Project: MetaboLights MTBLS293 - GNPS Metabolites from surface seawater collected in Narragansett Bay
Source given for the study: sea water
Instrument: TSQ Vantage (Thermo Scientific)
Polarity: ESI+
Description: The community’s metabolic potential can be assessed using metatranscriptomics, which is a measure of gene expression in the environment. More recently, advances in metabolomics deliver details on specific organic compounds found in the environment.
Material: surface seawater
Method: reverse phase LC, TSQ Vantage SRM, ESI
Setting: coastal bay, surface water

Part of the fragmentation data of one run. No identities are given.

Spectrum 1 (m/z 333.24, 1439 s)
160.9761:180 171.0387:252 173.1334:195 174.9939:233 199.0992:152 217.2541:172 241.2129:999 259.3096:397 273.2417:401 315.1451:483

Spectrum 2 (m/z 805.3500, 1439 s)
609.5645:61 633.3735:53 707.2850:999 725.4196:548

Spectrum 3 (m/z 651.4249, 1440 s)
281.1516:437 319.1273:234 361.2851:295 393.4442:224 439.0350:219 535.4037:379 545.2448:271 553.1235:359 579.5424:383 633.3918:999

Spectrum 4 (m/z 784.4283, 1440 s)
251.9843:392 615.2306:470 635.4728:560 665.1879:853 666.6275:359 694.2376:387 704.6533:320 754.2238:393 767.6014:999 768.1209:777

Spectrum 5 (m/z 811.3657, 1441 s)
594.1617:89 692.3330:999

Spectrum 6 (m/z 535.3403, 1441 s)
343.3447:213 355.0920:313 375.2292:284 395.3752:221 401.1253:346 434.3831:241 447.1522:221 499.2502:259 517.3045:999 518.1746:335

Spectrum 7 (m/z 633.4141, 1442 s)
412.1501:798 450.4402:627 458.8300:849 533.5402:588 552.3232:642 575.0070:456 598.4566:489 604.4517:562 615.1461:674 616.7369:999

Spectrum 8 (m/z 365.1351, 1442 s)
243.0894:578 285.1317:129 297.1719:138 309.3698:212 323.0930:234 332.1765:117 346.2949:253 347.2126:999 353.2220:140 356.7627:121

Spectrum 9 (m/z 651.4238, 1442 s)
496.0568:315 555.8834:322 568.7151:311 584.5095:514 592.2641:359 594.7276:495 609.8504:310 616.6168:633 634.2382:999 634.9960:251

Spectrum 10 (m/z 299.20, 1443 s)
129.1216:82 184.9971:128 199.0926:112 225.0907:83 229.0663:129 239.0928:131 253.1248:215 257.1302:101 263.0886:286 281.1344:999

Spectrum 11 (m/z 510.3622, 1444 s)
331.1426:714 348.9789:281 365.2318:376 405.9820:242 428.1702:214 429.3503:328 439.1550:256 446.1380:468 492.2863:999 493.0584:300

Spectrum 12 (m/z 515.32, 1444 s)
313.1179:143 343.1717:208 348.0141:161 353.2234:299 367.1823:343 411.2524:255 432.7156:176 433.2531:298 497.1153:999 506.5051:192

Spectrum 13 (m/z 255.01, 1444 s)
87.9618:999 130.1018:377 172.1408:67 181.0466:85 197.1124:74 213.1059:104 219.1797:127 233.9879:178 236.0109:79 237.1638:491

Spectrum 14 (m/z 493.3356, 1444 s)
168.1397:616 174.9755:674 350.9150:999 381.2774:971 411.2411:967 432.9924:649 451.1592:839 451.8411:812 474.9581:821 475.6938:783

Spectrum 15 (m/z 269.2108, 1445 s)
106.9289:130 155.0314:516 222.9985:42 251.0226:999

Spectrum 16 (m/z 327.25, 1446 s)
215.0384:210 217.1286:371 228.1765:78 229.1904:67 233.1413:114 235.1335:806 237.1545:82 253.0171:100 291.2664:57 309.2289:999

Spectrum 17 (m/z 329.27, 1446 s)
116.9833:999 237.2453:45 273.1288:86 311.2408:180

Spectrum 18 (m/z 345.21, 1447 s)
152.9268:151 223.2422:146 239.1518:164 257.1333:198 267.2152:160 277.2379:152 284.9334:179 295.1253:502 313.1081:904 327.1665:999

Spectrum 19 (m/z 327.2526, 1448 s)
154.0848:73 215.1995:60 218.1561:565 235.2374:262 236.1129:664 254.0611:61 286.8088:68 292.2055:87 300.1896:61 310.1838:999

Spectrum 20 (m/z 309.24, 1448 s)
95.0578:132 109.0669:142 121.0447:157 122.9502:189 134.9716:291 146.9762:186 161.0794:130 217.1366:999 235.2676:495 291.1704:700

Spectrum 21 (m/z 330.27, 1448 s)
117.0085:999 117.8532:304 224.0807:120 238.2191:54 270.9623:62 285.2981:112 294.0888:57 311.9506:269 315.2809:109 316.2370:54

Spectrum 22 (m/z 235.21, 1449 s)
80.9578:50 95.0338:79 121.0874:48 123.1556:67 135.0157:70 137.1492:74 161.1361:60 179.0485:854 189.1627:67 217.1507:999

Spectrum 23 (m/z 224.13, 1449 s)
165.1201:168 178.0699:253 182.8844:999 200.7928:94 206.0408:66

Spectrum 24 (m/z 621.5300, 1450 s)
367.1407:451 369.3891:751 434.9852:519 441.2772:501 503.4683:480 547.4541:962 561.1169:803 562.2473:543 585.5376:999 603.2179:940

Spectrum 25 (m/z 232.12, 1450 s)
135.0720:380 143.1087:254 150.0874:999 161.9137:260 174.0542:630 185.8885:315 190.9002:794 200.1484:261 214.0736:681 217.1954:278

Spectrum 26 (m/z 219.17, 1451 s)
123.0543:74 134.9518:177 149.1957:75 159.1371:72 161.0699:64 163.0158:999 177.0034:267 201.0500:158 203.1699:702 204.0847:123

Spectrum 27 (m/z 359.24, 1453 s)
251.1299:299 254.2701:366 272.1255:289 298.9338:344 313.1449:454 316.9973:327 318.0298:886 331.0877:439 340.2497:280 341.1190:999

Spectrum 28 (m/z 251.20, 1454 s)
137.0005:609 138.9922:654 151.1358:120 158.9457:104 185.1508:999 192.9807:177 195.2133:138 209.9605:126 214.9888:184 233.1778:622

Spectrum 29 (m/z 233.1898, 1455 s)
178.0997:40 217.1003:110 218.1764:999

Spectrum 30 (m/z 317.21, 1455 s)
119.0981:84 190.9624:78 211.1635:66 229.1360:72 238.9985:71 253.1958:132 271.1833:118 281.3079:213 287.1507:75 299.2142:999

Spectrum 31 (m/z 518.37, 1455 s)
159.1690:415 225.9391:561 262.3178:571 450.3288:368 473.1825:999 482.2973:496 482.9148:783 483.4485:781 490.4845:397 500.2946:963

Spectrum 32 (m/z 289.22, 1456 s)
161.0372:113 173.1928:219 183.0143:126 187.0829:74 215.2276:218 229.2162:154 239.2326:554 253.1762:83 257.1901:999 271.1308:124

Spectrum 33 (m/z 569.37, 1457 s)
184.1497:999 325.0320:149 347.0712:171 413.2553:124 470.9054:144 527.3413:298 540.4615:309 541.5726:160 550.2353:401 551.3027:580

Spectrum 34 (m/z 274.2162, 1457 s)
132.9318:137 159.1827:229 168.9784:159 171.0554:147 173.0290:408 180.9460:186 218.0859:175 219.1467:999 239.2326:240 257.1202:648

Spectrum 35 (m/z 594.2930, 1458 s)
259.0469:86 333.2361:107 351.1817:79 360.4183:73 505.2427:89 512.0917:103 533.4395:211 559.2671:999 577.1706:279 584.7003:76

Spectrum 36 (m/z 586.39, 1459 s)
283.1896:322 323.3360:253 425.4808:230 526.3595:380 528.0157:324 551.4016:329 558.4702:258 567.8975:999 569.3085:201 577.7739:541

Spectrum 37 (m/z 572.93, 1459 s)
316.9529:203 317.8445:110 318.9170:999 532.7186:47 537.2130:51 554.5365:56 555.3597:63

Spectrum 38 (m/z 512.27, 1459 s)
236.1609:258 327.1055:477 334.2078:414 368.3976:420 453.5316:199 462.2354:254 466.0846:406 467.1441:245 494.1909:999 495.2415:717

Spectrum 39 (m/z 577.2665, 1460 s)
241.1770:198 259.1003:178 333.2182:53 351.2358:445 391.1146:50 559.2065:999

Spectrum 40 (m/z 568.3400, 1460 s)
183.9551:616 389.8059:56 447.2993:59 540.5783:51 550.2590:999 551.2002:102

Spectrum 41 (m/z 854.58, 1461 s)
542.1768:503 547.2761:723 674.6150:465 708.4478:386 719.4271:387 782.5855:520 796.7747:999 800.7264:697 836.4460:350 837.3475:873

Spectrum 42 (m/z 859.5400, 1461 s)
359.1800:19 475.1726:28 581.4971:25 631.3201:22 639.3894:25 773.2086:160 773.7291:31 815.7624:33 841.3195:26 859.5431:999

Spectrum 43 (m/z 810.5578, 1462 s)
317.0759:85 424.4171:109 449.5353:139 555.1371:94 730.6659:68 746.6144:158 748.2652:124 749.3493:286 752.8206:110 793.2071:999

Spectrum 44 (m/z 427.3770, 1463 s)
129.1006:175 185.0855:80 268.9613:999 287.1074:185 301.2514:214 305.1613:99 314.9293:98 371.3289:125 380.9855:140 409.1373:445

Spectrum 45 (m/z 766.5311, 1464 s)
317.3451:83 328.9837:70 396.8937:74 405.3878:84 687.3032:82 705.4413:92 706.9249:95 723.1362:64 749.2910:999 757.5115:117

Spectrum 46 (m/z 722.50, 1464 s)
291.3391:191 344.9134:222 529.4102:172 585.1031:145 593.5905:101 658.3004:127 704.4818:486 705.3345:999 711.3170:399 722.4928:304

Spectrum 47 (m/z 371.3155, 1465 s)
110.9996:145 128.8836:456 146.9793:623 239.9787:51 240.8920:237 259.0529:999 322.3234:58 335.2945:89 343.1787:80 352.9728:311

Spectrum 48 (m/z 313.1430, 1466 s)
90.9848:128 148.8727:253 204.9404:999 238.7869:78 242.9432:72 281.2585:57 295.0624:103

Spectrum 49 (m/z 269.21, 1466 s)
106.9805:194 155.0424:537 251.0202:999

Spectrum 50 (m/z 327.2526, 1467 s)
153.1375:144 215.0457:273 217.2096:334 232.8989:426 235.2129:481 237.2320:181 253.1706:160 291.2355:186 309.1775:999 310.1479:140

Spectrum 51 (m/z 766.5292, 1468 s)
291.3257:67 433.5072:85 571.4868:70 597.6545:92 623.0632:75 703.2279:87 709.2574:116 731.3992:176 749.1213:85 750.3161:999

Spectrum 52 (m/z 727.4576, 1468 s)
391.2049:129 435.0799:69 447.3941:65 479.1979:121 601.5744:116 641.3141:999 655.3550:57 668.3054:55 708.8834:57 709.5109:58

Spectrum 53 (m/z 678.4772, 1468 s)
221.2130:68 368.9804:75 429.4637:66 551.6652:93 569.8261:79 637.8347:73 649.2685:105 660.4376:173 661.2258:999 661.8734:110

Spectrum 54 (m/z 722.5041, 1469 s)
291.3261:195 310.0853:62 398.9798:53 408.1449:70 571.2289:72 583.1764:73 663.3473:254 665.5010:70 674.1979:60 706.3785:999

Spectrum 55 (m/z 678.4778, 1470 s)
309.0324:45 379.0193:41 466.9868:93 511.6199:52 518.3913:54 534.9782:53 543.1397:64 661.2322:999 662.2361:368

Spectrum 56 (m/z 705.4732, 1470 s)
261.1571:400 453.4701:424 511.1007:870 523.3535:460 545.3231:440 579.1169:999 617.1749:523 655.1469:591 669.0341:542 678.4863:608

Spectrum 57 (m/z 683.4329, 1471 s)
331.2928:50 391.1482:71 413.2301:45 419.3076:46 557.4022:213 597.3046:999 600.4699:49 601.4445:86 611.4270:75 664.9870:60

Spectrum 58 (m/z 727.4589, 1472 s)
376.4469:485 436.4043:372 464.4046:380 595.9053:392 602.6529:491 607.1711:354 641.4619:613 642.3757:865 646.2402:999 656.3159:318

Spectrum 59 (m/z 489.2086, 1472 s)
155.1515:153 161.1901:73 225.0248:999 395.1232:784 396.1938:222 416.9172:133 430.8756:89 461.3934:72 471.2361:152 472.0704:126

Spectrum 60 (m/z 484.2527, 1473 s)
225.1697:104 395.1163:999 466.3183:72 466.8657:530

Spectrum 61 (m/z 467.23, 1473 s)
225.1435:331 280.8066:151 300.0566:659 395.1654:999 398.9733:132 407.1642:257 421.2934:122 425.2920:99 448.1507:155 449.1866:968

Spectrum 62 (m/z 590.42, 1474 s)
176.8947:61 441.1422:63 469.3826:67 531.2616:304 544.2010:50 553.3896:67 555.0021:71 572.7314:318 573.3338:999 581.1357:92

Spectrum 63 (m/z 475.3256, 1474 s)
238.9650:230 361.4058:258 414.2045:453 415.3962:314 429.0529:237 431.7932:266 432.3326:510 433.0777:375 456.3902:159 457.3369:999

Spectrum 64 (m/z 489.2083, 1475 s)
155.0001:122 225.0930:999 226.0548:403 227.1621:76 395.1680:589 396.1356:536 417.0738:88 418.4034:102 445.2514:141 471.9585:150

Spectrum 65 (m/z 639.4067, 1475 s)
375.2548:298 509.2708:92 513.2998:181 519.3719:147 553.2620:999 554.1110:145 579.3774:332 589.2128:112 603.5674:89 620.0024:92

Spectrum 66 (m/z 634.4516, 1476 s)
292.2470:46 336.2050:54 498.7665:90 507.5754:44 567.9675:152 617.3602:348 618.3087:999

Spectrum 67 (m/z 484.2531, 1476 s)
225.0053:147 226.2684:50 359.1005:55 395.0395:276 396.1400:999 427.3290:72 439.3155:81 466.3996:50 467.1601:267 467.8273:830

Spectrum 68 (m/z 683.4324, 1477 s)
199.1522:113 259.0486:136 271.2213:169 315.2557:116 405.4426:96 419.2141:191 557.2706:334 597.3430:999 598.2635:222 665.8889:160

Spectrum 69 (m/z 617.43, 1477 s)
279.0945:276 291.0522:376 305.0503:296 362.9770:574 516.9844:261 528.9935:330 537.0564:340 573.3567:595 581.2155:519 599.3698:999

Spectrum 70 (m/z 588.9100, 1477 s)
271.1263:386 322.7498:297 338.7259:327 375.1072:281 503.2839:336 547.3845:400 552.0023:324 557.5043:307 570.3469:999 580.2748:465

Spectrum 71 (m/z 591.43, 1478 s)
395.1489:56 448.3179:57 509.4276:82 532.1676:58 562.4658:76 572.8027:110 573.3898:999 574.4167:666

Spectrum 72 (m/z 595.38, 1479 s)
315.1141:95 331.2779:156 334.1942:69 469.1487:154 509.3045:999 510.1392:160 559.9490:200 560.4654:87 576.9436:112 578.1697:160

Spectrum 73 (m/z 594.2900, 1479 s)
227.1981:109 241.1830:105 331.1562:350 350.9249:174 469.0258:321 509.2895:999 512.3399:126 559.3016:926 576.0717:289 576.9892:232

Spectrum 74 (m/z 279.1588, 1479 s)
148.9840:352 149.9373:284 168.0811:40 202.1141:89 204.9373:367 205.9021:999 262.2206:58

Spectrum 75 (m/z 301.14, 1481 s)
165.9573:110 173.0446:166 199.1718:147 209.0116:108 241.1409:141 245.2161:142 255.2422:281 259.2530:145 265.1522:456 283.1466:999

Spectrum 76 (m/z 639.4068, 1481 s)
287.0699:202 331.2246:177 375.2626:336 513.4660:142 514.1867:212 553.3530:999 554.3295:658 555.5688:255 580.3418:420 622.1020:231

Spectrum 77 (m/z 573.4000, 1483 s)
235.2332:41 291.2194:194 316.9125:118 317.7993:55 318.9854:999 319.8518:84 555.1431:68

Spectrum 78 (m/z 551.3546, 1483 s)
199.0947:125 286.9859:90 425.2809:478 426.1909:137 465.2619:999 466.2243:98 479.3682:98 491.4107:216 527.7592:90 533.1910:123

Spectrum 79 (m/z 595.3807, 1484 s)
243.1530:129 271.2772:136 331.1660:520 347.1908:193 348.2185:261 469.3209:999 509.3075:824 510.2065:458 514.1645:218 578.5526:146

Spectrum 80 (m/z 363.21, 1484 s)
221.0959:350 226.8874:130 239.1218:321 261.0910:154 275.1575:264 293.1130:999 303.1531:135 304.2354:78 321.2159:158 345.1534:330

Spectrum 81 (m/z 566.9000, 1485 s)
288.9592:354 317.2302:384 439.1570:303 484.2598:463 505.9755:522 507.5722:300 530.4178:303 548.5698:999 557.1093:351 558.3860:665

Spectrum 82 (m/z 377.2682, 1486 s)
159.1102:69 187.0808:109 201.1736:195 243.2101:80 257.2460:64 267.1694:620 285.1591:999 303.3070:152 320.3253:65 359.3171:708

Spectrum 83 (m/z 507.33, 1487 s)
227.2383:102 243.1470:303 259.2346:92 287.2690:182 381.2152:850 382.3429:134 421.1707:999 422.1891:169 435.2532:84 489.2307:144

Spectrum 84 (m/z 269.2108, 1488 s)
106.9482:123 155.1039:388 223.0933:58 233.2322:42 241.1883:105 251.0381:999

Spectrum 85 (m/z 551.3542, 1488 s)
198.9651:201 271.2525:204 287.1357:431 331.1042:152 425.2733:999 426.1466:280 465.1871:905 466.1726:370 479.2005:153 533.9343:163

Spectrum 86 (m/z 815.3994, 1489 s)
513.1171:245 602.5646:308 625.3958:311 754.4655:602 755.0938:793 766.2241:148 769.4811:684 770.3047:999 779.2841:699 797.0114:472

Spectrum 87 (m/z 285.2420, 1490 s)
94.9398:611 96.9767:187 103.0219:169 109.0473:597 111.0446:270 123.0272:353 137.0721:228 211.1310:509 229.1302:999 267.0118:399

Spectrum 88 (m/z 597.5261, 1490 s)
351.2370:152 367.3446:130 369.2758:660 523.4775:999 541.3019:535 547.5388:122 562.3467:178 578.6229:189 579.3274:244 588.3372:187

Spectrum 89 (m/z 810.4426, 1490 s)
402.1511:441 467.1144:430 508.4135:704 543.3266:712 556.1978:461 612.3698:625 750.0676:927 773.8706:487 774.4182:510 792.0524:999

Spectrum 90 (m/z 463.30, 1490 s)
199.0737:189 215.1052:183 337.1480:999 338.2256:247 377.2080:457 378.1293:112 382.4169:81 391.3041:109 445.1624:219 454.4371:80

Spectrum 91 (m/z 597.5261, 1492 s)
303.3582:541 338.8544:529 483.5736:421 523.4796:983 542.2689:660 553.3792:890 569.5130:999 580.1947:567 580.7316:588 581.3381:410

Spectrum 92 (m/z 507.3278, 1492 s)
171.0636:124 243.1615:236 244.2085:276 258.9813:119 381.1717:999 382.2480:955 383.3343:243 421.1402:327 422.1893:581 436.3387:132

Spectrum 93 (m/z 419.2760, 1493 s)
154.9719:100 171.0408:154 275.2607:52 293.0863:999 294.3175:96 331.3618:42 333.2104:120 334.3754:63 401.0055:130

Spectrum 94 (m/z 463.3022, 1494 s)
199.1224:171 215.0306:100 243.1440:46 337.1652:999 338.1926:201 377.2480:316

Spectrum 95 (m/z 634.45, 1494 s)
221.1064:152 296.9285:88 529.2374:141 557.1217:155 566.8821:137 573.2711:137 575.2991:141 598.6331:87 616.2646:126 617.2877:999

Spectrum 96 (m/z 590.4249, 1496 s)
291.3398:73 335.0182:57 447.1382:59 461.1359:67 508.4369:69 531.1125:230 562.5975:102 572.5907:78 573.3192:999 580.4431:111

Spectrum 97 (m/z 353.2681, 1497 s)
149.1252:52 156.1384:41 172.9023:52 175.0178:48 177.2094:61 226.9604:57 233.1485:49 243.1254:427 261.1326:999 335.2556:753

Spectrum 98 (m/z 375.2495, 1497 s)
213.0699:188 213.9985:64 249.0462:999 259.1663:58 285.2977:75 290.0853:96 311.2312:121 333.8926:65 356.3583:72 357.2199:165

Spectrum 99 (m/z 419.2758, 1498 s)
170.9416:81 293.0862:999 294.1369:172 333.2085:150 334.1898:52

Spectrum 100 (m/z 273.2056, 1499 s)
185.0412:75 199.0166:496 216.8768:99 227.9155:54 241.0539:999 255.1261:40 259.1183:138
